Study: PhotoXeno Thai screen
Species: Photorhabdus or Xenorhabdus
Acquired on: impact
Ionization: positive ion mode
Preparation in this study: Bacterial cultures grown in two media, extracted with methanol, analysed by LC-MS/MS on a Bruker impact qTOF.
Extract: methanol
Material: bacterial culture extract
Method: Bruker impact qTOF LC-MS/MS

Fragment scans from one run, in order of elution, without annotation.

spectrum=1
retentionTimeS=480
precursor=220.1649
  95.084 : 75
  98.972 : 42
  101.115 : 53
  103.052 : 40
  118.942 : 49
  119.084 : 46
  121.027 : 139
  121.062 : 40
  122.013 : 42
  122.096 : 93
  126.070 : 51
  131.050 : 55
  131.979 : 42
  134.954 : 117
  135.025 : 60
  143.014 : 49
  146.058 : 60
  149.023 : 999
  150.026 : 219
  150.131 : 71
  150.950 : 87
  158.060 : 49
  160.073 : 40
  162.947 : 49
  165.068 : 87
  165.953 : 69
  172.086 : 40
  177.058 : 42
  178.076 : 47
  178.947 : 44
  179.080 : 42
  181.103 : 80
  191.084 : 51
  203.085 : 102
$$$$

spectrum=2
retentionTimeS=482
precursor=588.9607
  100.111 : 419
  102.066 : 244
  117.090 : 50
  124.080 : 270
  128.106 : 45
  133.085 : 380
  142.086 : 99
  144.076 : 78
  146.093 : 176
  155.098 : 101
  156.101 : 77
  166.091 : 48
  168.106 : 72
  177.113 : 196
  185.165 : 44
  199.125 : 47
  210.116 : 45
  210.148 : 48
  213.160 : 112
  221.138 : 70
  224.164 : 41
  227.175 : 101
  326.244 : 180
  340.259 : 999
  341.263 : 200
  354.275 : 175
  355.279 : 48
  453.342 : 46
  467.359 : 275
  468.363 : 61
$$$$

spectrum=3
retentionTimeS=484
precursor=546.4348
  100.111 : 418
  102.066 : 713
  111.071 : 73
  114.091 : 48
  117.090 : 79
  124.080 : 653
  128.106 : 78
  131.070 : 68
  133.085 : 999
  134.088 : 46
  142.086 : 109
  144.076 : 152
  146.093 : 382
  155.098 : 293
  156.101 : 119
  166.090 : 161
  168.107 : 99
  177.112 : 432
  188.103 : 93
  190.120 : 93
  199.125 : 125
  199.181 : 77
  210.116 : 40
  221.138 : 135
  227.175 : 71
  232.128 : 43
  241.192 : 49
  243.151 : 40
  265.165 : 47
  340.260 : 223
  341.263 : 51
  354.275 : 278
  355.279 : 79
  368.291 : 95
  481.377 : 40
$$$$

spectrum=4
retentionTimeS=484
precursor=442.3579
  109.100 : 72
  365.311 : 131
  365.812 : 73
  373.824 : 144
  374.320 : 95
  374.821 : 40
  382.830 : 41
  402.334 : 102
  402.836 : 44
  411.340 : 54
  424.348 : 479
  424.849 : 242
  425.352 : 75
  433.354 : 999
  433.855 : 513
  434.356 : 182
  442.359 : 97
$$$$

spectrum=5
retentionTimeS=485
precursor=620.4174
  100.111 : 517
  102.066 : 610
  114.090 : 499
  115.093 : 42
  117.090 : 146
  118.067 : 385
  124.080 : 472
  131.069 : 71
  133.085 : 792
  134.089 : 43
  142.086 : 999
  143.089 : 54
  144.077 : 156
  146.093 : 263
  155.099 : 148
  156.101 : 59
  166.090 : 108
  168.107 : 79
  177.112 : 310
  188.104 : 58
  190.119 : 45
  198.221 : 80
  210.149 : 131
  217.137 : 142
  221.138 : 62
  224.164 : 55
  231.152 : 127
  245.132 : 87
  255.170 : 137
  259.148 : 223
  372.232 : 861
  373.235 : 155
  386.248 : 61
  499.332 : 266
  500.334 : 74
$$$$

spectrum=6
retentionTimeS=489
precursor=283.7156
  95.084 : 121
  100.111 : 999
  102.091 : 45
  105.068 : 50
  107.084 : 53
  112.093 : 45
  114.091 : 137
  121.101 : 61
  126.091 : 62
  128.106 : 100
  129.106 : 55
  142.085 : 52
  154.125 : 50
  157.138 : 447
  185.164 : 333
  196.134 : 186
  199.181 : 116
  200.189 : 47
  203.084 : 59
  205.101 : 47
  209.823 : 49
  210.146 : 148
  213.158 : 257
  220.089 : 139
  221.094 : 71
  224.237 : 68
  227.175 : 66
  228.233 : 64
  235.128 : 47
  240.231 : 169
  244.198 : 45
  247.241 : 45
  260.864 : 56
  264.225 : 52
  266.248 : 49
  280.226 : 148
$$$$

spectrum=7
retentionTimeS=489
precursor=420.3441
  95.084 : 42
  100.111 : 50
  109.100 : 50
  126.092 : 61
  130.064 : 58
  352.305 : 74
  352.803 : 46
  374.816 : 105
  375.315 : 55
  380.815 : 54
  389.327 : 381
  389.829 : 139
  390.330 : 65
  402.336 : 81
  402.826 : 45
  411.340 : 999
  411.842 : 459
  412.345 : 161
  412.846 : 59
$$$$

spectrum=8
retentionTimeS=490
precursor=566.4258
  100.111 : 782
  101.114 : 78
  102.066 : 798
  111.072 : 117
  113.058 : 62
  114.089 : 113
  117.090 : 184
  124.080 : 697
  133.085 : 999
  134.089 : 62
  142.086 : 275
  144.077 : 70
  146.093 : 271
  155.099 : 248
  156.101 : 129
  159.097 : 64
  168.107 : 156
  177.112 : 375
  185.165 : 123
  188.103 : 76
  196.134 : 710
  197.137 : 93
  199.180 : 107
  210.148 : 171
  213.161 : 150
  221.140 : 81
  227.174 : 162
  241.192 : 62
  326.241 : 68
  340.260 : 910
  341.263 : 154
  354.275 : 65
  453.343 : 314
  454.348 : 91
  563.376 : 65
  566.426 : 425
$$$$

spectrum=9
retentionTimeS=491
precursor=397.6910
  95.085 : 56
  100.111 : 186
  109.098 : 42
  114.091 : 83
  120.080 : 162
  121.085 : 59
  130.064 : 999
  131.068 : 140
  159.091 : 52
  181.028 : 54
  200.068 : 54
  204.053 : 45
  250.051 : 47
  275.109 : 98
  284.117 : 63
  287.129 : 42
  296.136 : 41
  318.147 : 105
  327.151 : 51
  332.141 : 45
  340.656 : 45
  341.150 : 205
  341.650 : 58
  342.156 : 50
  349.119 : 50
  388.689 : 49
  389.186 : 41
  397.692 : 393
$$$$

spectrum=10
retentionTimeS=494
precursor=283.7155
  95.084 : 50
  100.074 : 46
  100.111 : 999
  101.114 : 48
  114.091 : 214
  142.085 : 96
  150.129 : 349
  157.137 : 115
  174.055 : 102
  182.118 : 46
  185.166 : 176
  189.077 : 57
  196.131 : 98
  199.182 : 40
  203.085 : 55
  210.150 : 96
  213.161 : 127
  220.089 : 80
  220.111 : 99
  227.177 : 44
  248.108 : 148
  249.109 : 49
$$$$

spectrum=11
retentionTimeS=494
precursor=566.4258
  99.080 : 60
  100.111 : 121
  102.066 : 950
  111.072 : 70
  113.060 : 60
  114.090 : 49
  115.074 : 55
  117.090 : 178
  124.080 : 702
  128.107 : 108
  131.069 : 102
  133.085 : 999
  134.089 : 69
  142.087 : 108
  144.076 : 137
  146.093 : 400
  155.099 : 178
  156.101 : 144
  159.093 : 47
  166.089 : 131
  168.107 : 77
  177.112 : 312
  185.165 : 87
  188.102 : 58
  190.120 : 57
  196.133 : 171
  210.149 : 767
  211.153 : 84
  213.160 : 205
  326.245 : 672
  327.247 : 150
  340.259 : 120
  341.259 : 51
  439.328 : 65
  453.346 : 160
  566.428 : 299
$$$$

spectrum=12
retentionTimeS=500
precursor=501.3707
  99.080 : 63
  102.066 : 910
  111.071 : 80
  117.089 : 77
  124.079 : 716
  133.085 : 999
  134.089 : 119
  144.076 : 118
  146.093 : 473
  155.098 : 193
  166.088 : 119
  168.106 : 113
  177.112 : 412
  190.122 : 93
  210.115 : 79
  221.139 : 161
  232.129 : 72
  410.334 : 160
  410.836 : 75
  411.340 : 138
  411.840 : 175
  420.344 : 82
  423.844 : 61
  432.345 : 406
  432.847 : 159
  441.350 : 225
  441.854 : 135
  442.357 : 68
  474.355 : 104
  474.859 : 74
  480.353 : 80
  482.357 : 143
  482.853 : 65
  483.362 : 86
  492.370 : 83
  501.371 : 191
$$$$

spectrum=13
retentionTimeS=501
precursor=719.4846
  99.079 : 53
  100.111 : 96
  102.066 : 288
  114.090 : 126
  117.090 : 80
  118.067 : 280
  124.080 : 315
  133.085 : 559
  142.086 : 364
  144.076 : 167
  146.093 : 133
  155.099 : 63
  166.090 : 114
  168.107 : 61
  177.112 : 230
  188.104 : 68
  190.120 : 45
  196.133 : 115
  210.117 : 62
  210.149 : 233
  217.137 : 271
  221.138 : 64
  231.152 : 87
  245.132 : 263
  255.169 : 77
  259.148 : 101
  358.216 : 999
  359.218 : 199
  360.214 : 67
  372.232 : 482
  373.236 : 81
  471.300 : 119
  485.316 : 531
  486.319 : 156
  598.399 : 164
  599.402 : 64
$$$$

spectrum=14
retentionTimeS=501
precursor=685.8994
  102.066 : 56
  124.080 : 63
  133.085 : 107
  177.112 : 58
  213.160 : 63
  326.244 : 999
  327.247 : 171
  340.260 : 73
  439.328 : 331
  440.331 : 73
  453.343 : 130
  566.427 : 133
  567.431 : 45
$$$$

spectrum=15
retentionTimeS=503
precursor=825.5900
  99.078 : 83
  100.111 : 215
  102.066 : 289
  117.090 : 141
  124.079 : 299
  131.070 : 69
  133.085 : 527
  142.086 : 129
  144.076 : 190
  146.093 : 182
  155.098 : 99
  166.089 : 132
  168.105 : 92
  177.113 : 242
  185.163 : 98
  188.104 : 79
  196.133 : 261
  210.117 : 91
  210.150 : 83
  213.160 : 246
  224.163 : 65
  227.175 : 71
  312.228 : 90
  326.243 : 999
  327.246 : 244
  340.259 : 389
  341.264 : 83
  354.275 : 143
  439.327 : 444
  440.329 : 151
  453.343 : 200
  454.354 : 62
  552.415 : 271
  553.411 : 115
  566.429 : 65
  665.497 : 63
$$$$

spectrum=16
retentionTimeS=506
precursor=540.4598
  99.080 : 76
  100.110 : 42
  102.066 : 668
  109.101 : 69
  111.072 : 58
  115.074 : 66
  117.090 : 96
  121.101 : 60
  124.080 : 795
  129.102 : 41
  131.070 : 62
  133.085 : 999
  134.089 : 81
  144.076 : 198
  146.093 : 426
  155.098 : 109
  166.090 : 157
  168.107 : 121
  175.098 : 42
  177.112 : 335
  188.104 : 54
  190.121 : 51
  193.112 : 63
  210.117 : 43
  221.139 : 75
  487.414 : 70
  537.222 : 49
  538.225 : 48
  540.463 : 513
$$$$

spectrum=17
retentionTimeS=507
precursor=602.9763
  99.079 : 89
  100.111 : 330
  102.066 : 554
  111.072 : 40
  117.090 : 119
  124.080 : 584
  131.070 : 65
  133.085 : 999
  134.088 : 50
  142.086 : 67
  144.077 : 155
  146.093 : 429
  155.099 : 263
  156.100 : 111
  166.090 : 121
  168.107 : 182
  177.112 : 491
  178.114 : 43
  188.104 : 81
  190.120 : 75
  199.125 : 126
  199.180 : 46
  210.117 : 55
  221.139 : 173
  224.164 : 49
  227.176 : 80
  232.130 : 67
  243.151 : 53
  265.166 : 49
  340.260 : 212
  354.275 : 294
  355.278 : 86
  368.292 : 60
  467.358 : 45
  481.374 : 113
$$$$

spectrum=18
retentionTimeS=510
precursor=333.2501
  114.090 : 429
  142.086 : 358
  150.129 : 382
  185.165 : 269
  196.133 : 332
  213.159 : 397
  220.168 : 999
  221.170 : 43
  239.028 : 66
  255.171 : 48
  264.102 : 44
  276.711 : 471
  277.213 : 181
  317.075 : 307
  318.077 : 104
  326.243 : 960
  327.247 : 208
$$$$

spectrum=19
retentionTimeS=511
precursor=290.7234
  100.111 : 999
  101.114 : 95
  105.070 : 50
  114.090 : 145
  122.095 : 49
  139.005 : 44
  150.129 : 62
  152.946 : 42
  154.120 : 45
  156.029 : 41
  157.137 : 239
  162.987 : 44
  164.026 : 294
  165.032 : 49
  166.021 : 50
  185.165 : 66
  199.180 : 63
  200.001 : 56
  201.999 : 42
  210.151 : 58
  211.144 : 52
  213.160 : 120
  227.176 : 102
  234.184 : 50
  270.007 : 146
  272.006 : 111
  288.020 : 139
  288.289 : 50
  289.134 : 46
$$$$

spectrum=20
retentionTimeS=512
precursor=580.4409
  99.079 : 69
  100.111 : 58
  102.066 : 735
  111.071 : 49
  115.075 : 42
  117.090 : 116
  124.080 : 637
  131.069 : 73
  133.085 : 999
  134.088 : 58
  144.076 : 167
  146.093 : 258
  155.098 : 159
  166.090 : 114
  168.107 : 113
  177.112 : 316
  188.103 : 73
  190.119 : 49
  210.115 : 41
  210.148 : 101
  221.139 : 79
  224.165 : 104
  326.244 : 69
  340.259 : 57
  580.444 : 48
$$$$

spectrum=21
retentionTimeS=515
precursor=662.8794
  99.079 : 108
  102.066 : 492
  117.090 : 196
  124.080 : 534
  129.101 : 50
  131.069 : 86
  133.085 : 999
  134.088 : 59
  144.076 : 218
  146.093 : 354
  155.098 : 230
  157.122 : 70
  166.090 : 187
  168.107 : 170
  177.112 : 526
  188.103 : 178
  190.119 : 88
  199.126 : 118
  210.117 : 105
  212.133 : 51
  221.117 : 45
  221.138 : 193
  225.124 : 64
  232.130 : 65
  243.149 : 56
  254.143 : 59
  265.165 : 63
  314.208 : 45
  328.224 : 49
  342.202 : 111
  356.219 : 165
  455.286 : 139
$$$$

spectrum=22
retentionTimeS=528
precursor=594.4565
  99.079 : 89
  102.066 : 757
  113.059 : 54
  115.075 : 55
  117.090 : 143
  124.080 : 653
  129.101 : 447
  131.070 : 57
  133.085 : 999
  134.089 : 48
  144.076 : 150
  146.093 : 312
  155.098 : 137
  166.090 : 61
  168.106 : 71
  177.112 : 344
  188.103 : 75
  210.115 : 40
  221.138 : 50
  243.181 : 238
  324.291 : 40
  594.459 : 102
$$$$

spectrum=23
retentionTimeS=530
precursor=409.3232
  95.084 : 213
  100.111 : 130
  109.100 : 98
  123.116 : 77
  129.101 : 46
  149.107 : 44
  177.102 : 180
  179.117 : 64
  195.113 : 45
  205.096 : 275
  222.123 : 57
  223.110 : 48
  227.177 : 64
  332.755 : 64
  370.293 : 50
  382.803 : 178
  383.301 : 103
  388.306 : 85
  391.312 : 52
  391.807 : 230
  392.310 : 42
  400.319 : 999
  400.820 : 426
  401.321 : 190
  401.821 : 50
  409.324 : 900
$$$$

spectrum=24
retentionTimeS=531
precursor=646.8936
  99.079 : 93
  102.066 : 542
  115.074 : 42
  117.090 : 167
  124.080 : 571
  131.070 : 67
  133.085 : 999
  134.088 : 72
  144.076 : 162
  146.093 : 367
  155.098 : 233
  157.122 : 53
  166.090 : 175
  168.107 : 202
  175.097 : 53
  177.112 : 446
  178.115 : 43
  188.103 : 146
  190.120 : 96
  199.126 : 124
  210.116 : 92
  221.139 : 172
  232.130 : 48
  243.151 : 52
  254.143 : 44
  265.165 : 77
  328.187 : 41
$$$$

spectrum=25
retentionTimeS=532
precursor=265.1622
  103.053 : 76
  107.085 : 46
  115.053 : 999
  152.070 : 126
  158.060 : 112
  165.072 : 96
  173.992 : 52
  178.078 : 494
  179.078 : 61
  191.086 : 351
  192.089 : 92
  193.101 : 169
  194.105 : 80
  202.077 : 56
  212.982 : 48
  219.080 : 53
  236.107 : 64
  262.215 : 41
$$$$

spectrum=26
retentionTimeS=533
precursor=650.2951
  99.079 : 59
  100.111 : 105
  102.066 : 678
  111.072 : 43
  115.075 : 69
  117.090 : 190
  124.080 : 776
  131.069 : 92
  133.085 : 999
  134.089 : 64
  144.076 : 199
  146.093 : 361
  149.085 : 49
  155.098 : 145
  166.089 : 168
  168.106 : 92
  177.112 : 445
  188.104 : 112
  190.119 : 62
  199.125 : 70
  210.117 : 53
  221.138 : 112
  232.129 : 55
  340.260 : 47
$$$$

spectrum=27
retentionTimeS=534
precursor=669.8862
  100.111 : 65
  102.066 : 162
  124.079 : 157
  129.101 : 246
  133.085 : 336
  146.093 : 117
  155.098 : 71
  168.107 : 71
  172.133 : 117
  177.112 : 176
  182.118 : 84
  187.108 : 68
  199.126 : 63
  200.128 : 224
  221.138 : 60
  239.139 : 257
  253.155 : 78
  257.150 : 130
  270.181 : 75
  310.212 : 67
  328.223 : 379
  329.182 : 110
  329.225 : 67
  340.259 : 63
  354.276 : 61
  356.218 : 999
  357.221 : 185
  370.234 : 98
  460.222 : 76
  469.302 : 572
  470.306 : 142
  570.328 : 199
  570.831 : 144
  582.385 : 73
  660.884 : 65
  669.889 : 91
$$$$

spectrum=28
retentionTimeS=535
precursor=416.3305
  95.084 : 140
  100.111 : 71
  107.084 : 44
  109.100 : 82
  119.085 : 442
  123.116 : 145
  135.079 : 67
  191.118 : 191
  219.113 : 212
  235.181 : 40
  236.152 : 71
  299.703 : 95
  300.205 : 47
  356.248 : 62
  389.808 : 93
  390.308 : 45
  398.322 : 50
  398.815 : 166
  399.316 : 86
  407.327 : 999
  407.828 : 545
  408.327 : 144
  416.332 : 694
$$$$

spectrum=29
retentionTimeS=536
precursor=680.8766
  102.066 : 533
  113.058 : 72
  115.074 : 92
  117.090 : 289
  124.080 : 644
  129.102 : 92
  131.070 : 88
  133.085 : 999
  144.076 : 185
  146.093 : 390
  155.098 : 181
  159.093 : 83
  166.090 : 238
  168.106 : 263
  177.113 : 487
  188.102 : 147
  190.120 : 77
  199.126 : 138
  210.117 : 100
  221.138 : 167
  239.140 : 75
  243.152 : 88
  253.156 : 130
  265.164 : 81
  271.165 : 84
  328.223 : 79
  329.184 : 69
  356.219 : 173
  370.233 : 150
  384.251 : 99
  469.301 : 112
  483.319 : 93
  497.336 : 67
  581.319 : 86
  637.552 : 72
  680.879 : 209
$$$$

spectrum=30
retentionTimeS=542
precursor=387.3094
  95.085 : 75
  98.059 : 89
  100.038 : 65
  102.053 : 78
  109.099 : 45
  123.116 : 29
  131.015 : 34
  135.115 : 28
  144.064 : 89
  149.026 : 59
  151.086 : 315
  166.053 : 695
  179.081 : 81
  181.121 : 32
  196.109 : 76
  197.092 : 46
  208.107 : 47
  230.172 : 45
  264.232 : 48
  282.243 : 38
  283.717 : 34
  292.725 : 71
  297.719 : 33
  301.731 : 47
  310.238 : 347
  328.249 : 330
  360.786 : 49
  369.793 : 78
  370.293 : 75
  374.234 : 83
  378.306 : 542
  378.806 : 276
  379.307 : 58
  387.311 : 999
$$$$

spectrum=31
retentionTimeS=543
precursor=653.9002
  99.079 : 158
  102.066 : 523
  113.059 : 49
  115.075 : 59
  117.090 : 202
  124.080 : 539
  131.069 : 82
  133.085 : 999
  134.089 : 58
  144.076 : 179
  146.093 : 346
  155.098 : 223
  157.122 : 132
  166.090 : 172
  168.107 : 150
  175.096 : 47
  177.112 : 527
  188.103 : 147
  190.120 : 97
  193.112 : 46
  199.125 : 107
  210.116 : 101
  221.138 : 174
  232.129 : 81
  243.151 : 69
  265.166 : 61
$$$$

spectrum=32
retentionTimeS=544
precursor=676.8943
  99.079 : 130
  102.066 : 501
  113.059 : 51
  115.075 : 50
  117.090 : 209
  124.080 : 581
  131.070 : 66
  133.085 : 999
  134.089 : 54
  144.076 : 172
  146.093 : 378
  155.098 : 220
  157.122 : 99
  166.090 : 169
  168.107 : 121
  175.096 : 55
  177.112 : 531
  188.103 : 141
  190.120 : 98
  199.125 : 134
  210.116 : 105
  212.133 : 40
  221.139 : 194
  232.129 : 91
  243.152 : 70
  253.153 : 42
  254.142 : 53
  265.165 : 78
  276.155 : 44
  328.222 : 56
  356.218 : 115
  370.234 : 49
  437.193 : 55
  469.302 : 55
$$$$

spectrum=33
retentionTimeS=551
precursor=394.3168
  95.084 : 162
  104.052 : 161
  109.100 : 112
  119.084 : 58
  131.084 : 63
  133.031 : 78
  149.025 : 71
  150.058 : 398
  165.103 : 273
  166.053 : 136
  174.127 : 42
  193.097 : 102
  210.123 : 91
  211.108 : 82
  222.125 : 45
  237.182 : 45
  246.187 : 53
  289.269 : 84
  290.725 : 64
  299.733 : 83
  300.234 : 51
  310.236 : 75
  311.241 : 44
  320.673 : 61
  328.249 : 55
  329.679 : 157
  338.684 : 73
  359.679 : 94
  367.796 : 68
  376.801 : 92
  377.302 : 71
  378.208 : 40
  385.314 : 802
  385.815 : 410
  386.314 : 86
  394.319 : 999
$$$$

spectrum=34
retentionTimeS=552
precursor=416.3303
  100.111 : 196
  119.084 : 999
  120.088 : 86
  135.080 : 116
  191.118 : 43
  219.113 : 77
  234.183 : 73
  235.180 : 46
  297.733 : 91
  354.275 : 97
  407.327 : 413
  407.828 : 225
  408.329 : 58
  416.332 : 258
$$$$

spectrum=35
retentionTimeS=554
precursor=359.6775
  95.086 : 284
  100.109 : 332
  101.104 : 212
  102.087 : 144
  104.052 : 152
  107.052 : 128
  109.099 : 172
  113.109 : 168
  117.013 : 124
  118.067 : 200
  121.059 : 128
  121.088 : 136
  123.080 : 128
  123.114 : 160
  128.105 : 136
  129.102 : 999
  130.105 : 160
  150.057 : 208
  186.015 : 188
  205.134 : 168
  217.102 : 136
  222.158 : 132
  237.186 : 168
  242.185 : 144
  243.153 : 164
  243.180 : 128
  254.219 : 152
  257.201 : 172
  258.213 : 136
  263.058 : 128
  269.001 : 140
  310.118 : 192
  320.673 : 228
  329.678 : 280
  330.184 : 152
  338.683 : 152
$$$$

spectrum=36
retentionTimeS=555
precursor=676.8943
  99.079 : 97
  102.066 : 210
  117.090 : 97
  124.080 : 294
  133.085 : 488
  143.118 : 101
  144.076 : 81
  146.093 : 151
  155.098 : 92
  157.122 : 77
  166.090 : 87
  168.107 : 72
  172.133 : 62
  177.112 : 233
  182.118 : 96
  188.103 : 82
  199.125 : 76
  200.128 : 110
  221.138 : 95
  253.155 : 661
  254.157 : 93
  271.165 : 425
  272.168 : 54
  329.182 : 77
  342.239 : 274
  343.242 : 55
  370.234 : 999
  371.237 : 167
  460.222 : 54
  483.318 : 430
  484.321 : 106
  541.818 : 57
  577.336 : 163
  577.838 : 101
  667.891 : 53
  676.897 : 75
$$$$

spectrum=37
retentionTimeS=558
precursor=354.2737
  100.111 : 999
  104.051 : 66
  105.031 : 129
  128.106 : 76
  142.085 : 107
  156.101 : 80
  163.125 : 90
  172.038 : 83
  199.179 : 61
  210.147 : 165
  213.161 : 71
  220.184 : 54
  224.166 : 70
  227.174 : 246
  228.069 : 82
  234.182 : 82
  237.149 : 73
  266.101 : 54
  269.018 : 59
  279.241 : 73
  290.727 : 110
  291.224 : 114
  298.214 : 66
  308.293 : 93
  318.097 : 173
  324.761 : 61
  325.316 : 85
  337.136 : 63
  338.155 : 104
  340.260 : 257
  349.186 : 61
  350.234 : 160
  351.233 : 151
  351.692 : 56
  352.263 : 394
  354.276 : 187
$$$$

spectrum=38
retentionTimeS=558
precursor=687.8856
  99.079 : 123
  102.066 : 419
  113.058 : 59
  115.075 : 54
  117.090 : 235
  124.080 : 453
  131.070 : 89
  133.085 : 999
  134.089 : 43
  144.077 : 194
  146.093 : 329
  155.099 : 197
  157.122 : 135
  166.090 : 213
  168.107 : 179
  175.097 : 55
  177.112 : 467
  188.103 : 141
  190.120 : 96
  199.125 : 135
  210.117 : 98
  221.139 : 196
  232.130 : 78
  243.151 : 75
  253.155 : 70
  254.142 : 56
  265.166 : 74
  370.234 : 114
  687.885 : 67
$$$$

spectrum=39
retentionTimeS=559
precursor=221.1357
  95.047 : 161
  97.942 : 95
  102.045 : 100
  103.058 : 66
  105.033 : 999
  106.036 : 90
  107.047 : 105
  117.058 : 56
  118.063 : 85
  118.999 : 61
  119.048 : 56
  120.032 : 68
  132.045 : 58
  132.974 : 171
  134.957 : 97
  136.077 : 61
  138.055 : 61
  149.032 : 58
  160.979 : 78
  162.978 : 71
  164.978 : 78
  165.049 : 119
  166.998 : 136
  168.102 : 76
  175.002 : 73
  176.995 : 107
  178.078 : 300
  179.038 : 71
  179.084 : 122
  180.990 : 58
  185.038 : 78
  189.067 : 58
  190.986 : 115
  191.085 : 100
  192.097 : 102
  202.070 : 56
$$$$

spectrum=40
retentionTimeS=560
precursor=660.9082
  99.079 : 74
  102.066 : 464
  115.074 : 81
  117.090 : 315
  124.080 : 643
  129.102 : 148
  131.070 : 77
  133.085 : 999
  134.089 : 67
  144.076 : 200
  146.093 : 338
  155.098 : 216
  166.090 : 193
  168.107 : 169
  172.134 : 71
  177.112 : 524
  188.103 : 164
  190.120 : 151
  199.126 : 141
  200.129 : 130
  210.117 : 98
  221.139 : 172
  232.128 : 78
  239.139 : 118
  243.152 : 79
  257.151 : 56
  265.166 : 86
  328.223 : 195
  329.180 : 59
  356.218 : 486
  357.222 : 105
  370.233 : 67
  469.302 : 239
  470.305 : 75
  561.351 : 130
  660.908 : 69
$$$$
